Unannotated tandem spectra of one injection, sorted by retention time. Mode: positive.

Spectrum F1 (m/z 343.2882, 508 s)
(83.0753,159) | (84.0908,159) | (88.0214,196) | (95.0842,325) | (136.9276,159) | (184.0359,215) | (184.0726,999) | (264.1968,153) | (264.2705,331) | (276.9567,153) | (301.1930,172) | (341.2590,362) | (341.3159,159) | (343.2905,355)

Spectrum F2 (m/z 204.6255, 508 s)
(81.0736,144) | (83.0877,111) | (93.0651,140) | (109.0986,181) | (131.0047,166) | (135.1192,177) | (149.0103,439) | (167.0216,339) | (181.9808,129) | (184.1125,140) | (193.0699,122) | (193.1203,999) | (194.0889,133) | (202.1204,350)

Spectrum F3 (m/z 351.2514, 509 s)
(93.0697,28) | (124.9987,49) | (184.0742,360) | (185.0809,37) | (230.9565,26) | (264.2729,223) | (265.2726,92) | (343.2874,116) | (343.7090,29) | (343.7828,64) | (348.7439,44) | (349.1834,79) | (349.2485,41) | (351.2507,999)

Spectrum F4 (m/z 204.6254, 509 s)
(81.0684,80) | (98.9671,101) | (109.0985,87) | (131.0008,402) | (131.9996,90) | (149.0111,644) | (167.0247,322) | (184.1124,104) | (190.8132,94) | (191.1452,84) | (193.1167,999) | (194.1248,268) | (202.1204,208) | (202.1778,80)

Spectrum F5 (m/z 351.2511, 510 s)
(95.0861,14) | (124.9951,19) | (184.0416,21) | (184.0736,268) | (205.0428,15) | (264.2693,213) | (265.2758,32) | (294.1808,20) | (323.2632,14) | (336.1440,16) | (343.2901,82) | (349.1812,21) | (349.2483,91) | (351.2514,999)

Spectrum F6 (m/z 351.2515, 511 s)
(125.1375,15) | (184.0733,298) | (185.0770,29) | (256.2692,20) | (264.2715,175) | (330.3899,15) | (331.1781,14) | (343.2906,75) | (343.7917,23) | (348.7368,14) | (349.1829,16) | (349.2517,52) | (349.7351,15) | (351.2512,999)

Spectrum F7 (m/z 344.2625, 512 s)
(121.0985,94) | (131.0191,77) | (134.8941,121) | (184.0749,653) | (201.9225,77) | (240.2638,99) | (256.2720,174) | (264.2451,186) | (264.2706,218) | (265.2721,99) | (274.9482,82) | (292.1280,82) | (328.2729,99) | (344.2636,999)

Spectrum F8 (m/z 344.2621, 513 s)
(95.0846,71) | (105.0333,83) | (127.0743,81) | (177.0219,81) | (184.0740,416) | (218.9299,71) | (240.0828,86) | (240.2689,108) | (264.2669,262) | (298.2532,95) | (299.2582,86) | (311.1977,71) | (328.7178,95) | (344.2628,999)

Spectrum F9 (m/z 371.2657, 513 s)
(180.9593,156) | (190.9681,102) | (198.9330,159) | (223.9712,105) | (224.1861,115) | (231.0835,102) | (251.8304,105) | (252.1402,115) | (261.1452,118) | (283.9902,130) | (329.1931,143) | (361.3007,118) | (362.2631,286) | (371.2670,999)

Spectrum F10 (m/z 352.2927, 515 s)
(86.0981,128) | (95.0842,94) | (125.0016,64) | (184.0736,999) | (207.0216,55) | (207.1020,55) | (262.1378,62) | (264.2335,56) | (264.2695,880) | (265.2686,187) | (322.7712,59) | (331.2968,58) | (343.2891,306) | (343.7800,58)

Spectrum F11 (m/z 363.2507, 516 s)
(104.9970,76) | (149.0265,73) | (163.1510,84) | (293.2031,76) | (307.9812,67) | (310.9412,84) | (319.8760,64) | (351.2762,67) | (357.3016,126) | (357.8056,64) | (359.9786,64) | (361.1138,67) | (361.1779,87) | (363.2517,999)

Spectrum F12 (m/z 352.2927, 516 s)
(124.9840,47) | (125.0014,57) | (161.1337,46) | (166.0605,54) | (184.0403,46) | (184.0745,999) | (185.0778,114) | (264.2696,489) | (265.2703,60) | (284.9403,46) | (305.0963,47) | (336.1553,47) | (343.2898,215) | (343.7864,83)

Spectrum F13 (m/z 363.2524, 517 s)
(95.0870,99) | (170.9392,93) | (176.9070,75) | (181.1193,78) | (194.0228,75) | (221.1182,96) | (222.2153,90) | (223.1009,154) | (246.8768,87) | (285.0238,81) | (295.1591,84) | (296.8562,110) | (361.1313,75) | (363.2514,999)

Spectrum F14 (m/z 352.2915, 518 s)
(97.1030,69) | (109.0983,79) | (123.1201,94) | (184.0726,999) | (239.2404,72) | (243.0711,74) | (264.2377,104) | (264.2721,878) | (265.2680,176) | (266.2748,109) | (315.2558,79) | (331.2214,72) | (331.2935,89) | (343.2855,320)

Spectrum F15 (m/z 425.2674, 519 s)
(85.0276,524) | (86.0958,89) | (144.1024,51) | (167.0233,51) | (229.9574,48) | (278.7368,52) | (337.1319,48) | (367.1876,47) | (369.3015,292) | (385.2857,52) | (387.0254,52) | (389.2799,67) | (422.7500,73) | (425.2673,999)

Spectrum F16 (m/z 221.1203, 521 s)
(83.0510,123) | (86.9767,87) | (91.0537,87) | (129.0390,148) | (130.9931,83) | (131.0849,83) | (149.0084,116) | (155.9302,123) | (167.0082,134) | (175.0889,116) | (183.0325,94) | (184.1004,116) | (196.9829,90) | (221.1193,999)

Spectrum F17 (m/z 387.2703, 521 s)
(91.0497,138) | (131.0011,160) | (145.1042,122) | (215.1275,110) | (220.1816,110) | (226.2468,148) | (284.2415,251) | (285.2654,154) | (361.2009,138) | (368.2663,116) | (370.2515,185) | (371.2846,132) | (385.2727,519) | (387.2696,999)

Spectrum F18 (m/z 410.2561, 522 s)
(130.0721,82) | (131.0028,72) | (149.0131,228) | (181.1070,132) | (221.1186,376) | (317.2318,70) | (361.2027,94) | (367.1940,235) | (368.1988,142) | (371.2671,217) | (380.2725,111) | (380.7629,115) | (390.7447,97) | (410.2596,999)

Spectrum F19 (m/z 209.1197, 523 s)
(84.9649,70) | (112.9920,73) | (124.0497,100) | (125.9789,70) | (131.0023,196) | (141.0614,100) | (149.0117,167) | (157.0709,132) | (162.0077,188) | (166.0999,103) | (167.0257,158) | (171.0392,97) | (181.1042,188) | (209.1209,999)

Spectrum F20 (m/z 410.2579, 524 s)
(162.9476,64) | (181.0607,64) | (184.0737,71) | (205.0931,66) | (209.1217,136) | (221.1264,114) | (264.2765,75) | (343.1973,106) | (367.1944,167) | (371.2618,181) | (371.7733,159) | (380.2752,156) | (400.7239,66) | (410.2602,999)

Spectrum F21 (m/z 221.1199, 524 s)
(79.0521,25) | (105.0517,28) | (109.1067,28) | (117.0709,41) | (129.0678,29) | (130.9996,43) | (149.0154,131) | (155.0842,32) | (167.0205,55) | (175.1037,26) | (184.0988,36) | (185.1005,32) | (211.9470,27) | (221.1197,999)

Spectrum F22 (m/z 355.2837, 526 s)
(75.0179,87) | (75.0300,114) | (81.0619,111) | (171.0109,121) | (184.0724,309) | (185.0722,257) | (186.0307,97) | (186.0750,142) | (225.1782,121) | (265.2379,121) | (280.2271,94) | (343.7835,125) | (345.6909,104) | (355.2836,999)

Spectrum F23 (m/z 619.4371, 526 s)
(116.0631,33) | (184.0725,96) | (186.9685,35) | (190.9806,49) | (191.1830,47) | (203.1506,33) | (210.1242,34) | (245.0832,36) | (288.9347,34) | (343.2002,33) | (359.2728,43) | (478.9861,42) | (540.0026,40) | (619.4413,999)

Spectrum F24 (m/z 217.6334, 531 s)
(81.0695,181) | (93.0716,56) | (95.0835,51) | (111.1193,61) | (123.1189,50) | (130.9994,167) | (135.1156,45) | (149.0153,345) | (167.0206,235) | (185.0353,64) | (197.1193,999) | (200.8215,47) | (206.1270,633) | (215.1311,47)

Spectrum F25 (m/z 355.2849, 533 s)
(81.0676,138) | (149.1316,147) | (165.1633,234) | (184.0730,420) | (241.0756,144) | (245.2272,426) | (246.2305,227) | (263.2389,999) | (264.2409,150) | (265.2720,141) | (337.2737,384) | (338.2801,195) | (343.7907,144) | (355.2841,579)

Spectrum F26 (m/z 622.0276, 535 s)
(232.9216,88) | (371.2647,64) | (371.7698,52) | (380.2653,69) | (504.3662,53) | (510.3796,109) | (525.3804,92) | (540.0089,110) | (591.0036,59) | (619.3104,62) | (619.3564,109) | (619.4390,51) | (620.4695,56) | (622.0284,999)

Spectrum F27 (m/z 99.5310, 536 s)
(86.9854,261) | (88.0042,252) | (90.9464,156) | (97.0075,999) | (97.0275,261) | (98.0082,261)

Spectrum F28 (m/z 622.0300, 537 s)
(245.9372,64) | (246.9252,64) | (329.9661,65) | (331.9616,101) | (359.1306,77) | (371.2742,74) | (371.7606,134) | (371.9912,62) | (380.2696,70) | (525.3672,98) | (526.3698,79) | (540.0041,67) | (558.0316,67) | (622.0236,999)

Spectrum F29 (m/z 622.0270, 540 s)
(184.0727,57) | (245.9383,59) | (247.9338,59) | (288.9333,55) | (289.9387,64) | (475.9850,65) | (477.9981,57) | (495.9949,61) | (510.3734,64) | (525.3698,140) | (540.0085,91) | (558.0209,55) | (619.3688,125) | (622.0296,999)

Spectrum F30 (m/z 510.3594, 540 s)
(216.9761,180) | (274.0899,109) | (305.9474,112) | (369.3377,849) | (370.3475,137) | (371.2689,507) | (372.2604,142) | (380.2699,396) | (389.2728,132) | (436.7821,114) | (449.2980,124) | (492.3302,124) | (492.3716,127) | (510.3636,999)

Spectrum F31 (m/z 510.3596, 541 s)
(118.9255,130) | (183.0340,102) | (202.9667,112) | (216.9806,124) | (282.9494,149) | (369.3391,589) | (371.2690,372) | (371.7678,344) | (380.2792,233) | (380.7657,348) | (390.2877,121) | (418.2192,127) | (492.3399,251) | (510.3552,999)

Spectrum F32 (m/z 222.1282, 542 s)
(93.0700,655) | (95.0822,590) | (119.0075,491) | (131.0032,475) | (135.1155,540) | (149.0081,999) | (157.9408,459) | (175.1420,459) | (185.1171,459) | (188.1038,557) | (189.1519,475) | (194.1120,459) | (203.1212,557) | (211.9574,754)

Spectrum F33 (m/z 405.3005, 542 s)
(86.0993,117) | (117.0731,194) | (133.1008,227) | (145.0986,147) | (157.1017,180) | (161.1249,137) | (175.1489,120) | (184.0707,160) | (243.0110,137) | (313.2636,180) | (335.1935,157) | (387.2860,154) | (403.2816,157) | (405.3007,999)

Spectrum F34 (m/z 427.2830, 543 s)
(154.9426,81) | (170.0751,87) | (172.0146,105) | (184.0758,81) | (228.0265,93) | (325.2000,96) | (384.7402,171) | (394.2504,108) | (394.8156,78) | (401.7395,81) | (417.7397,84) | (425.2748,117) | (425.3177,99) | (427.2801,999)

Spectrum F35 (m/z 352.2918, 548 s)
(86.0967,59) | (98.9848,40) | (184.0736,999) | (223.0595,40) | (264.2697,334) | (265.2674,210) | (322.2734,76) | (331.2932,45) | (343.2568,55) | (343.2895,181) | (343.7902,72) | (350.2499,56)

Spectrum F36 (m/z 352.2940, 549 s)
(96.0951,67) | (112.0259,54) | (124.9953,97) | (165.1712,67) | (184.0742,999) | (223.0430,54) | (264.2692,528) | (265.0009,60) | (265.2744,102) | (324.9698,65) | (331.3037,74) | (343.2870,206) | (344.3021,73) | (350.2604,147)

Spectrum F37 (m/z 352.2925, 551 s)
(107.1326,43) | (124.9989,91) | (184.0748,999) | (185.0748,50) | (199.0246,55) | (209.0817,50) | (264.2685,545) | (265.2696,112) | (301.7384,48) | (327.1574,63) | (330.1722,74) | (331.3069,50) | (343.2858,223) | (344.2865,49)

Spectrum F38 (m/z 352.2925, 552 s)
(95.0851,60) | (184.0728,999) | (185.0788,58) | (191.0057,52) | (199.0033,50) | (239.2418,75) | (256.2621,50) | (264.2691,392) | (265.2738,104) | (311.1406,51) | (329.1586,76) | (343.2583,50) | (343.2859,114) | (343.7912,61)

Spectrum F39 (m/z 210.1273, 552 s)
(86.9732,146) | (93.0684,156) | (95.0830,180) | (119.0846,117) | (121.0991,151) | (149.0106,210) | (154.0836,141) | (160.1005,107) | (167.0213,278) | (173.1060,151) | (174.9030,117) | (183.1057,180) | (188.9324,136) | (210.1278,999)

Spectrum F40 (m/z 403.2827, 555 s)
(168.0235,36) | (184.0756,121) | (240.2670,39) | (295.1572,41) | (295.2447,40) | (298.2588,107) | (313.2554,39) | (329.1975,46) | (371.2463,63) | (380.2491,61) | (389.2584,121) | (391.7462,40) | (401.2855,176) | (403.2797,999)

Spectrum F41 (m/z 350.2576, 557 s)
(109.1003,88) | (135.1183,73) | (149.0124,90) | (184.0745,999) | (239.2413,82) | (256.2647,115) | (264.2711,287) | (307.1854,90) | (313.2082,193) | (313.2747,81) | (331.2139,544) | (332.2168,130) | (343.2827,188) | (350.2594,455)

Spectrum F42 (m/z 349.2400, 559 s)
(105.0741,129) | (149.0127,122) | (184.0738,364) | (231.1430,124) | (239.2404,285) | (264.2664,373) | (277.1157,131) | (313.2086,269) | (313.2766,221) | (329.2484,166) | (331.2154,999) | (331.2824,378) | (332.2165,120) | (349.2376,322)

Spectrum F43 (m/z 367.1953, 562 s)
(97.9657,34) | (111.0816,36) | (131.0889,36) | (155.0401,54) | (156.0577,37) | (163.0441,78) | (169.0959,35) | (179.1123,36) | (184.0683,35) | (211.0618,43) | (323.1965,35) | (329.2551,61) | (365.1327,173) | (367.1958,999)

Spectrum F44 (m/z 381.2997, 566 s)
(119.0840,107) | (131.0881,207) | (135.1139,181) | (149.0950,150) | (205.1977,173) | (247.2439,130) | (261.2589,156) | (271.2425,306) | (289.2508,999) | (290.2576,217) | (343.1923,273) | (379.2448,126) | (379.2849,408) | (381.3030,659)

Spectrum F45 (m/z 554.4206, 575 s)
(175.9819,85) | (184.0701,151) | (244.1517,251) | (339.2211,361) | (339.2911,111) | (340.2959,85) | (357.2321,153) | (376.2764,999) | (376.7742,427) | (377.2775,178) | (395.2476,96) | (413.2826,79) | (540.5151,72) | (554.4209,302)

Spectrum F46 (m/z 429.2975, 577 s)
(88.0484,77) | (161.0156,65) | (194.9969,70) | (357.2298,118) | (358.7773,60) | (369.2137,96) | (380.8296,60) | (385.7718,67) | (409.2969,65) | (418.2195,67) | (421.7848,60) | (427.2314,79) | (427.3096,448) | (429.3026,999)

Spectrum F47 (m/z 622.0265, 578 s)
(132.0508,51) | (148.9981,44) | (162.0856,45) | (184.0703,55) | (247.9315,55) | (415.9724,47) | (461.3652,54) | (477.9782,57) | (540.0046,94) | (558.0269,65) | (619.3791,81) | (619.4631,52) | (620.3890,115) | (622.0289,999)

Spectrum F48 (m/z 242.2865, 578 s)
(83.0885,720) | (85.0976,930) | (174.9033,441) | (189.0253,720) | (204.1599,999) | (217.9776,674) | (220.9075,534) | (223.1328,534) | (225.2384,441) | (229.1432,860) | (233.9018,441) | (235.2761,627) | (235.9332,674) | (238.8852,511)

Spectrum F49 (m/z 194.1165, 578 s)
(93.0200,135) | (107.0494,111) | (135.0452,404) | (154.9651,79) | (162.9868,79) | (167.0687,115) | (194.1167,999)

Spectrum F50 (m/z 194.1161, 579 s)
(123.9659,73) | (135.0429,70) | (140.0851,48) | (151.9382,76) | (170.9863,76) | (172.9802,67) | (178.9981,79) | (190.0582,112) | (194.1183,999)

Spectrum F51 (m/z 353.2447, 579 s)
(82.0629,75) | (123.1146,74) | (125.0009,107) | (184.0751,999) | (185.0762,115) | (256.2656,195) | (264.2697,748) | (265.2728,170) | (316.1163,75) | (331.3045,74) | (332.3011,79) | (343.2889,207) | (343.7841,71) | (353.2425,297)

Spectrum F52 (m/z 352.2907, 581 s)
(85.1000,76) | (118.9819,49) | (184.0199,49) | (184.0723,999) | (199.9607,65) | (248.2260,49) | (256.2625,101) | (263.2366,52) | (264.2710,745) | (265.2718,105) | (278.9016,61) | (285.2752,54) | (341.6664,63) | (343.2816,83)

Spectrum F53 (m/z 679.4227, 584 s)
(184.0738,704) | (185.0776,31) | (216.1067,30) | (495.4037,31) | (541.6398,29) | (677.4153,49) | (679.4183,999)

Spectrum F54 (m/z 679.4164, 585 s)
(184.0746,866) | (185.0745,44) | (323.1891,45) | (413.0126,35) | (677.4129,60) | (679.4196,999)

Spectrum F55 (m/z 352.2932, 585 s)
(109.1030,67) | (125.0023,139) | (166.1594,79) | (181.1245,65) | (184.0736,999) | (239.2366,98) | (257.2596,79) | (263.2349,65) | (264.2705,661) | (264.3171,69) | (265.2691,96) | (331.3186,93) | (343.2823,314) | (343.7976,74)

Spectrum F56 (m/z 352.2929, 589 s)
(184.0748,882) | (185.0798,131) | (224.8951,95) | (256.2568,109) | (264.2390,95) | (264.2685,999) | (265.2712,290) | (313.2978,95) | (331.3046,126) | (335.2878,97) | (336.3160,119) | (343.2804,345) | (343.7934,131) | (349.3187,138)

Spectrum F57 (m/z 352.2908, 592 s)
(77.0046,92) | (86.0953,130) | (130.1239,102) | (147.1200,86) | (161.1034,86) | (184.0705,999) | (186.0885,124) | (220.1463,102) | (264.2669,929) | (265.2742,264) | (308.2567,118) | (343.2872,124) | (343.7811,111) | (344.7870,115)

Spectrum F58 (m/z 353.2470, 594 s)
(86.0970,81) | (184.0728,999) | (185.0748,180) | (264.2708,787) | (265.2666,87) | (266.0615,120) | (322.2523,102) | (331.3033,233) | (332.1566,87) | (332.3014,99) | (335.3082,84) | (343.2778,132) | (343.7808,161) | (353.2483,467)

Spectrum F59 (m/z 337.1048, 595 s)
(193.1321,191) | (204.0217,53) | (211.8924,84) | (296.3263,89) | (297.8068,71) | (297.9240,71) | (324.1630,120) | (337.1045,999)

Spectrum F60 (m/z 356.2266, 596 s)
(82.0633,66) | (86.0047,134) | (95.0143,99) | (109.1000,85) | (123.0642,74) | (131.0880,74) | (132.0096,189) | (237.9036,71) | (288.1520,104) | (331.2958,211) | (332.3114,161) | (354.3231,323) | (354.4067,320) | (356.2264,999)

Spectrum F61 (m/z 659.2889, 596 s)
(168.0649,63) | (226.0435,80) | (320.0443,63) | (371.7670,70) | (548.2701,63) | (573.8111,66) | (582.2442,70) | (612.8558,63) | (616.0341,84) | (621.3805,61) | (638.3073,115) | (640.3326,70) | (657.2097,68) | (659.2877,999)

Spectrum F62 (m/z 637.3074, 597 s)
(147.1195,126) | (299.1442,53) | (337.0228,373) | (338.0206,97) | (393.0840,262) | (497.3077,66) | (525.1669,143) | (526.1901,64) | (552.7383,67) | (581.1658,85) | (581.2482,913) | (582.2418,278) | (627.2230,57) | (637.3070,999)

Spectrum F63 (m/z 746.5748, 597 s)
(124.9999,94) | (184.0735,999) | (185.0777,69) | (577.5188,83) | (601.5130,52) | (602.5289,115) | (743.5405,43) | (746.5715,344)

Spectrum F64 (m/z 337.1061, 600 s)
(169.1022,142) | (295.1882,240) | (303.2406,207) | (303.7498,122) | (305.7529,154) | (306.1890,126) | (312.2469,223) | (314.7437,179) | (316.6671,171) | (331.1757,150) | (331.2206,374) | (335.2178,138) | (335.2462,130) | (337.1063,999)

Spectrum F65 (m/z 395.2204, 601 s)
(173.0154,377) | (174.9915,351) | (176.9988,292) | (189.0068,525) | (203.0209,262) | (209.0864,262) | (313.1666,279) | (331.1762,436) | (349.1900,948) | (350.1923,288) | (367.2012,999) | (369.2007,474) | (372.2057,677) | (393.2987,390)

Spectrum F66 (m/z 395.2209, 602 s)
(174.9900,478) | (183.0462,251) | (189.0053,489) | (190.0044,198) | (203.0251,212) | (215.0626,194) | (349.1888,715) | (351.1840,302) | (354.1992,266) | (367.1984,478) | (369.1893,223) | (372.2053,999) | (374.1978,223) | (393.2943,643)

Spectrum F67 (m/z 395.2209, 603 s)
(174.9948,322) | (189.0066,407) | (190.9995,209) | (331.1750,275) | (349.1901,682) | (350.1913,180) | (351.1796,164) | (354.2021,243) | (367.2024,999) | (372.2071,574) | (373.2064,211) | (390.2152,172) | (393.3012,462) | (395.2232,201)

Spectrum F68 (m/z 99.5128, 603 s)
(74.9364,264) | (79.0016,411) | (88.0065,617) | (97.0031,999)

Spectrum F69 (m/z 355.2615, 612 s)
(76.0229,33) | (77.0029,44) | (100.0743,36) | (132.0870,36) | (133.9769,33) | (145.0595,40) | (184.0713,111) | (254.2478,41) | (331.3087,172) | (332.3060,38) | (339.1747,46) | (349.3142,37) | (353.2999,53) | (355.2593,999)

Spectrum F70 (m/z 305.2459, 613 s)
(164.8999,100) | (175.0382,62) | (234.1714,66) | (238.9113,73) | (258.1856,69) | (259.1093,52) | (284.1233,76) | (285.0223,48) | (305.2476,999)

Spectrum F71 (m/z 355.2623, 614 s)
(85.0658,56) | (92.0655,58) | (95.0866,58) | (102.1260,68) | (149.0930,56) | (230.1432,74) | (264.2720,153) | (313.2908,72) | (314.3044,80) | (331.3050,132) | (349.9589,62) | (353.2260,95) | (353.2883,221) | (355.2638,999)

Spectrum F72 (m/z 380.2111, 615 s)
(142.9982,155) | (174.9889,231) | (184.9998,139) | (189.0047,382) | (197.0608,155) | (199.0252,213) | (213.0422,185) | (217.0387,151) | (337.1641,131) | (339.1859,396) | (340.1869,187) | (357.1942,999) | (358.1998,155) | (359.1967,285)

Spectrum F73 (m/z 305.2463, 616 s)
(220.9080,95) | (229.9565,62) | (236.9211,88) | (238.9147,80) | (266.9369,80) | (283.8953,88) | (284.1681,73) | (292.1576,80) | (305.2483,999)

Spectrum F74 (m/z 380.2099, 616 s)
(140.9855,168) | (174.9899,142) | (189.0062,289) | (203.0210,149) | (227.0596,110) | (237.1183,174) | (241.0722,118) | (297.1328,170) | (339.1822,230) | (340.1971,220) | (357.1982,999) | (358.1945,194) | (359.1856,185) | (380.2143,125)

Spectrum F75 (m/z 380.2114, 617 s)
(140.9851,163) | (145.0202,334) | (181.0457,171) | (185.0113,295) | (189.0120,203) | (191.0007,263) | (213.0394,163) | (259.0823,159) | (339.1861,386) | (355.1570,167) | (357.1964,999) | (358.2029,330) | (359.1885,191) | (380.2122,334)

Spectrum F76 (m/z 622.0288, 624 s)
(108.0844,70) | (184.0735,95) | (245.9375,55) | (247.9358,62) | (266.9264,52) | (311.9461,67) | (354.9414,64) | (393.9656,92) | (438.9575,54) | (580.7508,70) | (581.0811,54) | (607.9119,54) | (619.3756,154) | (622.0322,999)

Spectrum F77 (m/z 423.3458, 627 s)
(87.0282,88) | (119.0846,93) | (132.0906,72) | (197.9212,65) | (233.9540,70) | (280.9682,70) | (281.2233,67) | (334.2971,98) | (361.3006,83) | (370.2322,101) | (379.2042,108) | (389.1974,77) | (413.7654,83) | (423.3436,999)

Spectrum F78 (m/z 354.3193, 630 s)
(151.1490,84) | (184.0732,999) | (185.0750,79) | (235.1706,92) | (239.2452,140) | (264.2446,99) | (264.2779,343) | (331.2998,193) | (332.3028,97) | (333.8321,92) | (343.2913,173) | (344.3100,135) | (352.2009,94) | (354.3148,264)

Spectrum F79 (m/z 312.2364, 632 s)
(210.1649,72) | (253.2555,84) | (266.1366,62) | (266.2088,110) | (266.2473,999) | (267.2490,240) | (271.2140,82) | (289.2725,106) | (294.2278,211) | (295.2296,110) | (306.9031,74) | (310.1485,65) | (310.3020,86) | (312.2376,413)

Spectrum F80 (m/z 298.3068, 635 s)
(256.2648,999) | (257.2643,128) | (298.3089,102)

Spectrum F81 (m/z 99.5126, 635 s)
(79.0179,184) | (88.0026,211) | (96.0108,224) | (97.0081,999)

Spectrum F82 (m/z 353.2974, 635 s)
(113.0772,96) | (124.9997,114) | (131.0892,83) | (135.0865,80) | (184.0732,999) | (185.0790,117) | (239.2366,106) | (264.2707,319) | (331.2704,88) | (331.3083,324) | (331.3470,109) | (332.6877,106) | (343.2901,296) | (344.3055,112)

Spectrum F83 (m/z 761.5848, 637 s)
(125.0003,48) | (184.0732,999) | (185.0770,97) | (577.5220,144) | (578.5198,59) | (758.5638,111) | (759.5644,63) | (761.5886,106)

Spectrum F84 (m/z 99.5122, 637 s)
(89.0043,449) | (97.0080,999) | (98.0101,467)

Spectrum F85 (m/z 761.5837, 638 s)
(184.0735,999) | (185.0773,98) | (577.5196,127) | (758.5662,110) | (759.5627,45) | (761.5873,171)

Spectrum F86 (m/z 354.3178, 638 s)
(83.0225,111) | (83.0878,105) | (85.0996,147) | (93.0332,126) | (184.0731,999) | (185.0807,162) | (234.1648,147) | (239.2375,280) | (264.2726,301) | (313.3066,111) | (331.3055,256) | (343.2904,187) | (343.7948,123) | (354.3215,497)

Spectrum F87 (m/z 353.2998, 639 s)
(86.0985,50) | (117.0707,48) | (125.0005,118) | (133.0859,63) | (184.0515,69) | (184.0747,999) | (185.0764,147) | (234.1849,53) | (240.2410,52) | (264.2654,252) | (265.2787,69) | (331.3018,124) | (343.2820,113) | (353.3005,90)

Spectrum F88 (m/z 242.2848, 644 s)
(85.1012,136) | (113.1319,46) | (114.9781,29) | (203.8811,40) | (226.1438,40) | (242.2881,999)

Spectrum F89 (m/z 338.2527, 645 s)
(81.0716,119) | (86.0073,302) | (96.0876,132) | (97.0999,102) | (102.0012,174) | (109.0970,111) | (128.0187,196) | (152.1894,145) | (175.1165,94) | (194.1050,98) | (201.8637,111) | (292.2695,736) | (320.2368,204) | (338.2533,999)

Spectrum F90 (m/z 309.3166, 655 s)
(85.1001,72) | (95.0858,122) | (109.1004,125) | (143.1275,61) | (151.1519,56) | (157.8878,64) | (165.1582,92) | (192.9069,56) | (196.8642,56) | (270.2770,465) | (273.1862,58) | (274.1605,86) | (291.2916,64) | (309.3141,999)

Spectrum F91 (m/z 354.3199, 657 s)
(79.0200,65) | (85.0497,119) | (93.0392,85) | (97.1042,89) | (170.0379,70) | (184.0722,999) | (264.2665,189) | (323.0117,70) | (326.2599,72) | (331.2704,117) | (331.2986,122) | (332.3079,144) | (344.2827,94) | (354.3173,278)

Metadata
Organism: Mus musculus
Instrument: maXis
Preparation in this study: Tissue and biofluid extracts analysed by LC-MS/MS on a Bruker maXis qTOF; dilution series and pooled mixes included as quality controls.
Material: fetal intestine
Treatment: poly I:C, Streptococcus
Project: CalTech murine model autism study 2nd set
